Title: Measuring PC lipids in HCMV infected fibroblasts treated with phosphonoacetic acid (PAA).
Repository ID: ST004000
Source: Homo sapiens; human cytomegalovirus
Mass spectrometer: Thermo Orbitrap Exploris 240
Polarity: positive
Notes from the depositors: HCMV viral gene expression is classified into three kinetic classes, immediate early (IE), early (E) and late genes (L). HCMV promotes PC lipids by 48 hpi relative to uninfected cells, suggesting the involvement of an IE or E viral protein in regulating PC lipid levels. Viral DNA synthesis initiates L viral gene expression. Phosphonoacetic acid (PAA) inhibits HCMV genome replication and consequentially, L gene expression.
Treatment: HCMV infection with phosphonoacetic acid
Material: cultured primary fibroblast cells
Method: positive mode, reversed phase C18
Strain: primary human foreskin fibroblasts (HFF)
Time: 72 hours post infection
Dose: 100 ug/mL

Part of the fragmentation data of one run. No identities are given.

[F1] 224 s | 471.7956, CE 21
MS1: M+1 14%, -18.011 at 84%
471.794	100
282.037	94
198.833	84
452.073	82
204.131	81
411.003	75

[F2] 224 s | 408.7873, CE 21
63.282	100
138.767	99
74.511	98
176.535	95
205.535	94
237.114	94
174.012	89
55.018	84
77.482	79
82.565	78
97.788	72

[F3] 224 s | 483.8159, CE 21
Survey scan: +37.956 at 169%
346.298	100
400.197	88
86.070	88
385.434	77
105.091	71

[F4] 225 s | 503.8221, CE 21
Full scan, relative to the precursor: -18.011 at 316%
203.085	100
299.063	17
309.376	16
67.044	14

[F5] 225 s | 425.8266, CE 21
143.883	100
88.070	95
114.961	90

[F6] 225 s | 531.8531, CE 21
515.358	100
113.910	84
89.884	83
57.990	77
335.071	76
156.941	71

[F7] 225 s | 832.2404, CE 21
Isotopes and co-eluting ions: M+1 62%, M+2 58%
832.240	100
355.070	44
299.061	11
281.050	10
415.034	7
285.009	7
429.087	6
221.085	5
591.774	5
337.655	5
357.374	4
210.228	4
437.989	4

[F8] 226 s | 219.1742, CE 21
219.174	100
202.078	30
203.084	7
76.019	5
203.143	5
103.856	4
192.223	4
95.872	4
154.822	4

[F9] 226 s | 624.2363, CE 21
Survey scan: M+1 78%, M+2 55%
624.235	100
239.095	49
221.085	40
295.102	39
129.864	31
149.145	31
607.209	30
94.101	29
144.017	27

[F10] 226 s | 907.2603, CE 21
202.078	100
907.259	73
429.088	19
355.069	18
203.083	16
363.081	15
196.036	14
360.028	14
303.900	14
167.955	13
557.852	13
371.414	13

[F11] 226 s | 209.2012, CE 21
209.201	100
202.078	14
203.084	5
149.023	5
117.930	2
125.090	2
119.119	2
105.860	2

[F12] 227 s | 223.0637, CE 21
223.063	100
203.086	20
149.023	18
85.880	9
76.885	8
202.956	8

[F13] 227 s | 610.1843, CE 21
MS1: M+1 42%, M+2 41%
610.185	100
355.070	68
299.062	13
239.095	11
149.044	9
260.762	8
524.468	7
575.339	7
281.052	7
173.041	6

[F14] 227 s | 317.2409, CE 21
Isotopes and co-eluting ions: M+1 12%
102.128	100
299.162	46
263.136	28
87.897	26

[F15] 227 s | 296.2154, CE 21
296.215	100
202.078	43
207.185	36
125.107	20
90.977	9
225.132	7
203.082	7
166.064	5

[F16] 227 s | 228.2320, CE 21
228.232	100
81.988	6
176.793	6
166.207	5

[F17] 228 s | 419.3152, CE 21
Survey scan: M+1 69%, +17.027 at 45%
184.893	100
120.862	99
67.048	93
301.763	91
70.043	87

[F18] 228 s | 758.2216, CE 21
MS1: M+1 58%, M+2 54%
758.221	100
299.062	28
429.088	17
355.070	15
415.037	13
281.051	13
503.106	11
149.045	11
359.028	10
221.084	8
239.095	7
341.018	7
225.043	6
167.056	6
285.009	3
429.057	3
509.724	3
625.010	3

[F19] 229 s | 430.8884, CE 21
98.984	100
430.887	93
158.964	61
94.128	54
299.798	53
157.079	51
88.066	50
96.038	48

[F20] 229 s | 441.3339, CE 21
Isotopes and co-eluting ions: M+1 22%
441.334	100
257.939	8
131.968	7
357.717	7
161.208	7
59.060	6
374.946	6
318.696	6

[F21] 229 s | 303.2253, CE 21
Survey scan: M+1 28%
102.128	100
68.584	64
58.792	63
176.002	59
61.232	58
64.450	57
197.072	56
59.282	53
60.630	52

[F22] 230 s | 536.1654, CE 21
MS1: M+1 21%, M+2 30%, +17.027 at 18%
203.085	100
536.166	74
299.062	49
415.035	20
281.050	17
225.056	17
149.044	17
298.908	16
348.221	15
140.965	15

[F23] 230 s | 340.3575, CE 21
340.358	100
129.955	10
56.938	9
55.048	8
137.000	7
301.362	7

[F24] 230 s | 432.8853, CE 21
98.984	100
106.869	73
283.259	62

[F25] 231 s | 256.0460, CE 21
256.046	100
194.009	79

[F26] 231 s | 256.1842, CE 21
256.184	100
194.009	10

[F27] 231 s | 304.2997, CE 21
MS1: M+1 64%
304.301	100
203.085	98
63.071	18
114.981	17

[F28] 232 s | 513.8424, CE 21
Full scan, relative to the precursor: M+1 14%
160.589	100
317.447	96
100.143	96
159.019	92
279.872	92
158.999	91
166.444	90
121.553	89
84.707	87
141.692	86
61.359	85

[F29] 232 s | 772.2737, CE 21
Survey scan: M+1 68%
772.276	100
469.979	44
319.094	37
82.099	36
106.935	35

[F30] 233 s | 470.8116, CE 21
203.085	100
281.874	17
71.024	16
146.875	15
60.994	14

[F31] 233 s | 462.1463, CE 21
203.086	100
56.191	20
82.051	17
57.182	17
152.435	17
255.884	16
53.726	15
169.557	15
275.620	14

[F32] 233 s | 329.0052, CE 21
98.984	100
78.367	82
64.782	80
104.766	80
140.760	78
78.615	74
74.278	74
202.708	70

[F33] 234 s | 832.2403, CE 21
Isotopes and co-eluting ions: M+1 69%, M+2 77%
832.241	100
355.070	61
299.062	20
239.095	11
281.051	10
221.085	10
359.028	9
415.038	9
285.010	8
167.056	8
362.041	6
566.723	6
379.443	5
624.512	5
480.524	5
247.966	5
722.271	5
187.866	5

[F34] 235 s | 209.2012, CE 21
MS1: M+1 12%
209.201	100
149.023	3
191.180	2
61.075	2
110.909	2
50.988	2

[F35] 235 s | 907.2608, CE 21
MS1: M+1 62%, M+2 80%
341.018	100
174.162	90
237.162	88
242.212	86

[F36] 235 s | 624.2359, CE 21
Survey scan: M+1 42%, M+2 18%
624.234	100
295.103	90
239.095	88
221.084	72
139.106	43
300.909	42
105.887	39
434.045	38
203.214	35
538.425	35

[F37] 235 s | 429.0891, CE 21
359.029	100
429.090	90
98.984	34
73.047	28
172.061	27
71.067	25
104.074	23
316.038	23
262.986	23
73.043	23
57.993	22

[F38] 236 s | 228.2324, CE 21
228.232	100
57.524	5
200.467	5
53.727	5
153.534	5
91.617	5
83.733	4
92.828	4
57.251	4

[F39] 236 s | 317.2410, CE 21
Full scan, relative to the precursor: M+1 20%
102.128	100
299.162	64
260.803	30
123.023	28
87.102	26
252.767	25
97.898	25
76.994	25

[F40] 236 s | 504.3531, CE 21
102.128	100
231.212	58
443.804	48
65.082	43

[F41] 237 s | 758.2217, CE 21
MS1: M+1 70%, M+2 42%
758.222	100
299.062	24
281.051	15
359.029	15
355.070	11
503.108	11
415.037	11
429.090	9
149.045	7
221.085	7
225.043	6
341.017	5
239.095	3
167.056	2
456.945	2
292.701	2
460.338	2
724.737	2

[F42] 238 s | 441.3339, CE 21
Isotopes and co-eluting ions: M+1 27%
441.334	100
107.967	8
244.308	7
217.752	7
330.941	7
293.715	6
148.176	6

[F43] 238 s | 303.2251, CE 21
102.127	100
248.075	43
99.856	43

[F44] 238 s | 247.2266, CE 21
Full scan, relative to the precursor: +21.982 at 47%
202.077	100
203.085	23
89.060	17
161.968	12
167.944	12
186.230	12
102.081	11

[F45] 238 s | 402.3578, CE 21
202.078	100
402.357	62
283.263	25
203.084	21
279.980	16
172.819	15
63.036	14
143.989	14
165.792	14
145.067	12

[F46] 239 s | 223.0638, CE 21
223.064	100
149.024	20
166.065	9
52.956	8
141.008	8
207.033	8

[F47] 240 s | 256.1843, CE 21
256.184	100
194.009	12

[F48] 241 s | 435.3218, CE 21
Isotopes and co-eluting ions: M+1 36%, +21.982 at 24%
338.162	100
95.124	88
98.984	84
102.049	82
240.866	78
63.083	77
151.014	74
289.784	72

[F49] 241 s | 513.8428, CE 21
100.984	100
205.247	98
218.129	96
119.014	93
324.176	87
204.006	81

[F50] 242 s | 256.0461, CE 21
256.046	100
194.009	56
88.076	19

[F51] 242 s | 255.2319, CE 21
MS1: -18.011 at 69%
194.010	100
255.232	79
97.101	26
99.029	25
58.891	23

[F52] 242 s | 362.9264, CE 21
203.086	100
158.964	32
362.924	18
244.246	14
93.032	14
316.322	14
178.060	13
58.049	13

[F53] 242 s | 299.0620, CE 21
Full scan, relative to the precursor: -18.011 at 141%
203.085	100
299.062	27
124.070	14

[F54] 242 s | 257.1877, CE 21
257.188	100
240.060	8
130.963	8
64.040	8
62.019	8

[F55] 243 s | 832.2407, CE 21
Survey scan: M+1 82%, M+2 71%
832.239	100
355.070	47
203.085	31
299.062	14
415.037	9
239.096	9
281.052	8
429.090	8
359.031	8
225.044	6
149.045	6
221.084	6
356.773	5
742.117	5
175.110	4
106.082	4

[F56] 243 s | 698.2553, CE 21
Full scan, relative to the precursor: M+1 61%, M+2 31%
698.254	100
203.085	90
295.103	41
221.084	38
369.121	27
299.062	25
239.095	15
539.951	14
391.697	14
154.977	14
671.106	13
225.042	13
111.090	13
250.940	13
152.929	12
288.791	12

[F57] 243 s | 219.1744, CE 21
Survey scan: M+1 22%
219.174	100
219.138	18
219.102	6
219.211	4

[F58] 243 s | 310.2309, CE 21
310.230	100
207.186	38
125.107	20
98.061	13
174.947	12
220.819	12
240.738	12

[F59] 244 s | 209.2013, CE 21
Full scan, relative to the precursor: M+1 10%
209.201	100
203.085	9
149.023	4
95.097	1
82.092	1

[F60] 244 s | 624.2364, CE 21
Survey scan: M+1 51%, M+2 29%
203.085	100
624.235	32
221.084	31
239.095	30
295.104	27
225.043	18
369.125	16
206.879	16
513.243	16
463.550	16
131.929	14
